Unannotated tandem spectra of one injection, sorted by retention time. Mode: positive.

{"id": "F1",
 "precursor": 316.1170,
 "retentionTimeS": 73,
 "masses": [89.8755, 102.1243, 107.0459, 116.0092, 119.0822, 123.0769, 163.1067, 222.0932, 225.0980, 230.0402, 232.0703, 260.0553, 260.8815, 300.0909],
 "heights": [390, 400, 505, 400, 409, 419, 409, 419, 390, 428, 695, 1000, 467, 838]}

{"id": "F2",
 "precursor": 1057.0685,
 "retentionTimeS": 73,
 "masses": [132.9019, 136.0719, 473.7221, 675.9916, 746.6910, 802.3918, 852.5884, 870.5240, 879.9928, 905.0980, 910.9399, 943.9933, 944.9676, 945.9974],
 "heights": [260, 622, 181, 237, 175, 186, 169, 209, 209, 215, 294, 1000, 554, 226]}

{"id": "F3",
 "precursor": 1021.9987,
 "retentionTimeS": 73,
 "masses": [101.0010, 103.0032, 367.1483, 462.7866, 526.7502, 617.6700, 654.4720, 733.6407, 805.6653, 866.0021, 922.0089, 943.9815, 944.9745, 971.2598],
 "heights": [313, 330, 261, 304, 313, 365, 313, 261, 252, 226, 313, 1000, 365, 296]}

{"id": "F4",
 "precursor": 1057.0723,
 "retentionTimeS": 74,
 "masses": [136.0713, 136.0967, 136.1152, 138.0705, 693.0460, 723.6581, 858.6492, 888.9074, 896.6626, 943.8888, 943.9882, 944.9749, 949.7930, 1049.9916],
 "heights": [871, 317, 324, 317, 201, 317, 317, 302, 281, 209, 1000, 288, 209, 245]}

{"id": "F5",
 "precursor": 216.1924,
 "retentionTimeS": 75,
 "masses": [116.1052, 122.9775, 136.0804, 138.9443, 138.9607, 174.8911, 174.9700],
 "heights": [1000, 400, 520, 310, 400, 270, 530]}

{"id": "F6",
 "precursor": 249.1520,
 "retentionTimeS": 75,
 "masses": [136.0711, 138.9654, 196.9402, 197.9051, 214.9370],
 "heights": [1000, 532, 277, 447, 362]}

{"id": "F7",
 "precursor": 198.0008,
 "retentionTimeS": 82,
 "masses": [121.9446, 134.9451, 138.9115, 138.9530, 156.9580, 174.9767, 196.1005],
 "heights": [533, 411, 444, 1000, 556, 422, 355]}

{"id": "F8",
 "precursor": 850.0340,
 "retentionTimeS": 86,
 "masses": [107.9643, 256.9725, 297.9483, 368.8629, 379.0471, 431.9454, 523.9766, 537.3972, 563.9911, 592.8448, 602.7676, 612.7777, 698.6695, 808.0040],
 "heights": [290, 444, 290, 403, 274, 306, 363, 314, 298, 314, 314, 379, 379, 1000]}

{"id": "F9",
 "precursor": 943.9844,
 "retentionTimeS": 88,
 "masses": [329.2379, 395.9961, 413.2512, 451.4887, 580.8136, 587.0913, 652.7314, 654.7925, 697.0758, 710.6999, 746.6744, 804.5975, 805.9193, 903.0150],
 "heights": [872, 846, 898, 898, 974, 872, 898, 846, 770, 1000, 692, 821, 744, 718]}

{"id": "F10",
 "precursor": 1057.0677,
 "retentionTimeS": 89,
 "masses": [136.0740, 137.0736, 139.0099, 476.0641, 746.6145, 765.7050, 792.8297, 864.9828, 912.9050, 943.9946, 944.9570, 945.0143, 945.9687, 996.2555],
 "heights": [411, 164, 192, 224, 192, 224, 187, 201, 169, 1000, 283, 233, 320, 283]}

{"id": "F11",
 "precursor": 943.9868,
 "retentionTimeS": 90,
 "masses": [133.9827, 235.9005, 421.2283, 498.4928, 541.8591, 551.7401, 656.7707, 681.1819, 694.7293, 733.6086, 756.8309, 857.1512, 931.5406, 943.9888],
 "heights": [389, 421, 305, 337, 568, 347, 326, 411, 274, 421, 295, 337, 316, 1000]}

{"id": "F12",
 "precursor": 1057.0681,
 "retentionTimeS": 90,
 "masses": [136.0674, 154.0937, 158.9795, 339.8647, 576.7495, 614.7502, 854.7579, 857.6467, 903.1473, 943.9865, 944.9681, 945.0416, 954.0121, 1011.9103],
 "heights": [1000, 412, 228, 287, 213, 221, 228, 250, 235, 949, 515, 257, 279, 353]}

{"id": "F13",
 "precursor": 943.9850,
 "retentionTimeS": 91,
 "masses": [260.8784, 299.1659, 377.4601, 377.9630, 515.8394, 533.7400, 563.3344, 590.6903, 603.7944, 640.6602, 666.7656, 762.6190, 776.2172, 831.6340],
 "heights": [958, 708, 938, 917, 688, 667, 708, 938, 854, 1000, 771, 771, 854, 771]}

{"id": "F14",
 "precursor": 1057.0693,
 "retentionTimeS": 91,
 "masses": [119.9504, 136.0741, 301.1453, 393.2997, 411.9336, 757.8280, 776.3669, 823.6346, 877.7097, 936.5654, 942.3856, 943.9935, 945.9512, 980.0513],
 "heights": [197, 453, 227, 301, 202, 172, 197, 271, 187, 172, 172, 1000, 202, 182]}

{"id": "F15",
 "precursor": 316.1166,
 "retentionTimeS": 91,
 "masses": [99.0027, 105.0680, 147.0842, 148.1070, 154.0213, 167.0424, 168.0798, 182.0785, 197.0800, 207.1043, 208.0995, 217.0224, 260.0592, 262.0629],
 "heights": [452, 527, 484, 462, 645, 624, 473, 559, 538, 505, 624, 516, 1000, 462]}

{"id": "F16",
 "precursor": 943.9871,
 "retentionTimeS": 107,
 "masses": [107.9706, 132.9846, 218.0762, 398.9725, 573.2367, 577.8973, 670.7029, 693.6542, 733.1774, 751.9209, 758.6390, 855.3107, 912.3824, 944.0001],
 "heights": [406, 376, 327, 555, 446, 416, 346, 346, 376, 337, 436, 426, 356, 1000]}

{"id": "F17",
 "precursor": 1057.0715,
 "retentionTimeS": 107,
 "masses": [114.1049, 136.0719, 137.0807, 645.6876, 696.7558, 728.9742, 804.8635, 853.0944, 922.0031, 943.8829, 943.9882, 944.2264, 944.9805, 1039.9032],
 "heights": [218, 412, 223, 152, 204, 114, 128, 147, 100, 223, 1000, 208, 332, 114]}

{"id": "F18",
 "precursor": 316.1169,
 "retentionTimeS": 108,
 "masses": [91.0587, 113.8966, 114.0049, 117.0729, 123.0790, 126.0079, 135.1209, 190.2386, 215.0300, 260.0546, 261.0648, 274.1729, 295.9315, 302.1027],
 "heights": [571, 527, 539, 505, 527, 505, 494, 450, 450, 1000, 494, 571, 483, 549]}

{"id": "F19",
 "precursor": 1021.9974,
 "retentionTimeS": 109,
 "masses": [528.5059, 585.3663, 671.4659, 726.8583, 738.6523, 775.5793, 794.1365, 795.6797, 812.3741, 833.0002, 944.0007, 944.3476, 944.9923, 946.1100],
 "heights": [284, 98, 49, 294, 392, 206, 353, 206, 274, 314, 1000, 147, 304, 137]}

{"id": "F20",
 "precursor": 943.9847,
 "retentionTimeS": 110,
 "masses": [107.9665, 175.9852, 254.0661, 265.2462, 414.4945, 435.0161, 492.8339, 498.9772, 565.9354, 677.9907, 690.0887, 720.6949, 850.9736, 943.9800],
 "heights": [316, 294, 228, 338, 346, 265, 368, 243, 243, 287, 302, 221, 213, 1000]}

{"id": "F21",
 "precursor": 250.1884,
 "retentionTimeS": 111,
 "masses": [66.0751, 106.0741, 120.0454, 135.0607, 146.0840, 158.0973, 162.1042, 167.9388, 175.1860, 186.9123, 190.1095, 191.1084, 205.1348, 234.9507],
 "heights": [452, 428, 714, 437, 381, 373, 413, 365, 413, 389, 1000, 627, 810, 413]}

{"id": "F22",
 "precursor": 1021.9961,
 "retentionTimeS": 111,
 "masses": [101.0031, 132.9892, 133.9757, 593.1501, 615.8412, 738.7336, 752.6586, 791.7825, 833.6151, 943.8523, 944.0001, 944.9763, 944.9924, 945.9485],
 "heights": [367, 357, 490, 316, 275, 235, 428, 316, 316, 296, 1000, 531, 347, 439]}

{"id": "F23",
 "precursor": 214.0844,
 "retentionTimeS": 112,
 "masses": [109.0986, 136.0745, 156.9731, 177.9074],
 "heights": [388, 1000, 204, 311]}

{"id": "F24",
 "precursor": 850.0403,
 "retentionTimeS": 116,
 "masses": [153.9876, 319.9044, 378.8110, 431.9456, 506.8155, 543.9695, 544.7729, 583.9807, 593.9894, 659.7482, 675.9773, 789.9694, 808.0101, 808.9933],
 "heights": [353, 262, 271, 295, 361, 353, 287, 295, 344, 418, 312, 238, 1000, 549]}

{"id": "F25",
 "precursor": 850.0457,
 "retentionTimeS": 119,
 "masses": [232.9444, 234.9720, 237.7321, 574.0709, 606.3940, 609.1664, 689.7437, 694.0001, 700.7648, 713.0316, 728.3401, 808.0139, 808.8549, 809.0327],
 "heights": [427, 365, 333, 302, 323, 594, 375, 385, 344, 479, 312, 1000, 448, 354]}

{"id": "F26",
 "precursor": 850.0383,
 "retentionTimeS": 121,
 "masses": [335.9459, 357.4234, 359.9378, 472.9512, 497.1336, 500.9798, 588.7323, 630.6884, 633.6760, 676.9751, 682.0650, 808.0147, 808.0624, 809.0019],
 "heights": [415, 500, 426, 362, 309, 340, 351, 404, 458, 340, 372, 1000, 468, 277]}

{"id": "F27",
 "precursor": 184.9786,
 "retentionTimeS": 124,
 "masses": [84.9372, 97.9657, 100.9551, 106.9904, 116.9742, 117.9597, 118.9628, 128.9643, 132.9617, 133.9781, 134.9395, 148.9464, 156.9832, 164.9831],
 "heights": [228, 1000, 268, 425, 394, 386, 220, 213, 307, 378, 323, 339, 409, 291]}

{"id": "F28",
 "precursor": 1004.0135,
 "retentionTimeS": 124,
 "masses": [133.9896, 136.0712, 345.9092, 580.8151, 766.6038, 790.0197, 797.8939, 806.9205, 858.9589, 902.0353, 943.9200, 943.9961, 944.9598, 945.0211],
 "heights": [489, 544, 311, 378, 444, 378, 311, 422, 400, 389, 800, 1000, 344, 300]}

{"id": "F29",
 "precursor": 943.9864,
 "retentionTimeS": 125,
 "masses": [498.5058, 507.4967, 570.8614, 571.7939, 579.6309, 635.2659, 644.4341, 652.8491, 700.4492, 711.9535, 772.3735, 774.5933, 943.9749, 943.9833],
 "heights": [170, 166, 170, 140, 196, 166, 153, 153, 140, 162, 149, 149, 1000, 353]}

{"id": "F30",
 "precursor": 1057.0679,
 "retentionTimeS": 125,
 "masses": [136.0724, 140.9482, 158.9620, 368.9662, 447.2059, 487.8054, 877.7452, 880.0583, 881.9902, 903.5962, 906.9619, 943.9789, 944.9993, 945.0614],
 "heights": [364, 338, 292, 219, 252, 219, 212, 278, 232, 219, 219, 1000, 960, 219]}

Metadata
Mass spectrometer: maXis
Preparation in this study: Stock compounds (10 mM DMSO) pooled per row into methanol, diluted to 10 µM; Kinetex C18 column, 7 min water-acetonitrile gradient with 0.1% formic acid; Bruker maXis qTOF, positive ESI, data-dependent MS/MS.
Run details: extract: methanol; dose: 10 µM; run type: standard
Study: NIH Pharmacologically Active Library
